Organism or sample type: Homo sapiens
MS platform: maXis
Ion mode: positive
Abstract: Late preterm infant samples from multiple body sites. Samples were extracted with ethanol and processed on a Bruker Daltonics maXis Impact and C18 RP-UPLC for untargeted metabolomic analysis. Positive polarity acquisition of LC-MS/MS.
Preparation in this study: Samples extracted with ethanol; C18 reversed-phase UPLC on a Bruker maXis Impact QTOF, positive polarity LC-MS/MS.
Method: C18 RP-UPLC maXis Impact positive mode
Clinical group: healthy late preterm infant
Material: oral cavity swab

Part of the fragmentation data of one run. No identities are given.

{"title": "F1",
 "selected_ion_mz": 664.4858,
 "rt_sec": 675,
 "msms": {"622.4225": 30, "621.4191": 74, "563.3771": 68, "525.3527": 34, "505.3352": 91, "496.3306": 49, "467.8141": 30, "467.3102": 55, "447.2937": 100, "438.7902": 34, "438.2918": 69, "409.7693": 32, "409.2686": 62, "389.2527": 88, "380.2475": 46, "351.2285": 28, "313.2003": 35, "233.1746": 28, "186.1261": 43, "175.1336": 51, "157.1036": 30, "117.0901": 50}}

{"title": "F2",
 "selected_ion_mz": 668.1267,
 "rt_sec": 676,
 "msms": {"668.1265": 100, "621.4194": 13, "564.3788": 5, "563.3788": 11, "525.3534": 7, "505.3364": 11, "496.8343": 4, "496.3316": 7, "467.8138": 5, "467.3105": 9, "447.2933": 14, "438.7917": 6, "438.2885": 12, "409.7718": 5, "409.2686": 12, "389.2530": 11, "380.2461": 10, "371.2413": 5, "351.2293": 4, "186.1251": 5, "175.1335": 6, "117.0912": 8}}

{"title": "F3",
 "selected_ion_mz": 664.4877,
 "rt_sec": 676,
 "msms": {"621.4180": 60, "563.3771": 72, "525.3506": 41, "506.3388": 27, "505.3361": 78, "496.3320": 39, "467.8127": 34, "467.3105": 51, "447.2935": 100, "438.7906": 33, "438.2888": 58, "409.2676": 55, "389.2508": 73, "380.2467": 41, "371.2422": 31, "351.2270": 31, "313.1997": 29, "233.1757": 27, "186.1239": 26, "175.1334": 37, "157.1047": 29, "117.0912": 57}}

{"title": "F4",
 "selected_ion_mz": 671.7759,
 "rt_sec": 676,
 "msms": {"669.1295": 11, "668.7944": 40, "668.4621": 77, "668.1252": 100, "667.7917": 18, "655.3570": 5, "621.4212": 9, "563.3759": 8, "539.2762": 5, "505.3354": 7, "481.2302": 5, "447.2911": 5, "423.1920": 8, "365.1487": 7, "307.1072": 6, "261.1372": 6, "249.0624": 7, "247.0463": 5, "232.1152": 11, "209.0315": 6, "203.0947": 9, "174.0730": 10}}

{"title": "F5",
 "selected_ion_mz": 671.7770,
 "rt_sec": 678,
 "msms": {"669.1288": 11, "668.7953": 31, "668.4611": 72, "668.1266": 100, "667.7919": 14, "621.4191": 5, "597.3181": 5, "563.3766": 7, "539.2744": 5, "505.3353": 6, "481.2360": 5, "447.2947": 6, "423.1894": 6, "365.1477": 6, "307.1025": 5, "305.0927": 4, "261.1357": 5, "249.0636": 7, "247.0490": 6, "232.1157": 7, "203.0938": 8, "174.0727": 7}}

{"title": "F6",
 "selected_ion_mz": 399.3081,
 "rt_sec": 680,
 "msms": {"399.3092": 100, "397.2949": 7, "354.1838": 3, "353.6784": 11, "353.1815": 12, "352.6812": 43, "344.6671": 4, "329.0442": 4, "325.1551": 4, "324.6515": 7, "271.1076": 4, "264.1021": 20, "250.0661": 4, "248.0704": 14, "246.0870": 5, "191.1437": 7, "147.1180": 12, "133.9717": 4, "117.9595": 4, "116.9717": 5, "115.9675": 9}}

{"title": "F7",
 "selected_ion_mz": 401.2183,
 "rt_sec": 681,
 "msms": {"399.3091": 62, "354.6822": 13, "354.1782": 14, "353.6781": 32, "353.1817": 48, "352.6806": 100, "344.6623": 14, "328.0380": 11, "325.1505": 8, "291.0779": 8, "278.0836": 8, "271.1077": 14, "266.0994": 9, "264.1032": 27, "253.1028": 8, "250.0585": 7, "248.0734": 25, "208.0368": 8, "191.1426": 14, "147.1169": 20, "117.9576": 8, "116.9712": 9}}

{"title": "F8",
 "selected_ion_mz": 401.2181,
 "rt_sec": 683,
 "msms": {"399.3086": 100, "354.6829": 8, "354.1790": 19, "353.6774": 39, "353.1788": 34, "352.6798": 87, "345.1630": 9, "344.6647": 12, "328.0390": 10, "325.1498": 11, "291.0783": 8, "278.0784": 12, "271.1084": 9, "266.0989": 9, "264.1023": 27, "250.0667": 18, "248.0701": 35, "191.1440": 11, "147.1169": 23, "133.9744": 8, "116.9728": 12, "115.9636": 8}}

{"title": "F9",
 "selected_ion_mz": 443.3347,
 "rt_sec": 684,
 "msms": {"443.3362": 100, "403.2049": 10, "389.1732": 11, "355.6787": 4, "355.1805": 4, "354.6773": 7, "354.1791": 26, "353.6800": 62, "353.1817": 51, "352.6790": 97, "344.6652": 7, "333.1095": 6, "325.6509": 6, "325.1510": 9, "315.0952": 7, "266.0991": 5, "264.1051": 9, "259.0348": 13, "251.0668": 4, "248.0703": 11, "179.0674": 11, "147.1159": 4}}

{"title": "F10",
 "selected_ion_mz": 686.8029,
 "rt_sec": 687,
 "msms": {"686.8036": 100, "679.4629": 9, "621.4172": 10, "563.3743": 8, "554.3721": 4, "505.3327": 8, "496.3294": 6, "467.8149": 4, "467.3102": 6, "447.2911": 9, "445.2719": 4, "438.7906": 4, "438.2900": 7, "409.2644": 6, "389.2539": 6, "380.2446": 4, "351.2280": 4, "342.2243": 4, "186.1228": 4, "175.1320": 5, "117.0909": 6, "115.0754": 8}}

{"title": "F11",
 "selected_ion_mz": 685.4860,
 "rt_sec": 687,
 "msms": {"679.4594": 100, "621.4197": 59, "563.3768": 79, "554.3699": 39, "525.3567": 48, "505.3319": 83, "503.3173": 38, "496.3300": 82, "467.8146": 37, "467.3092": 52, "447.2929": 100, "445.2793": 52, "438.7899": 38, "438.2859": 53, "409.7711": 35, "409.2708": 68, "389.2544": 76, "380.2504": 47, "186.1254": 40, "175.1337": 67, "117.0910": 61, "115.0744": 48}}

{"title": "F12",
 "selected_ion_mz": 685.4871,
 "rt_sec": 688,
 "msms": {"680.4647": 36, "679.4590": 100, "622.4221": 37, "621.4185": 74, "563.3754": 100, "525.3520": 47, "505.3358": 88, "496.3307": 59, "467.8118": 47, "467.3102": 81, "447.2916": 78, "438.7871": 43, "438.2862": 59, "409.7710": 46, "409.2699": 68, "389.2508": 66, "380.2481": 70, "351.2249": 38, "186.1249": 38, "175.1353": 72, "117.0910": 58, "115.0748": 40}}
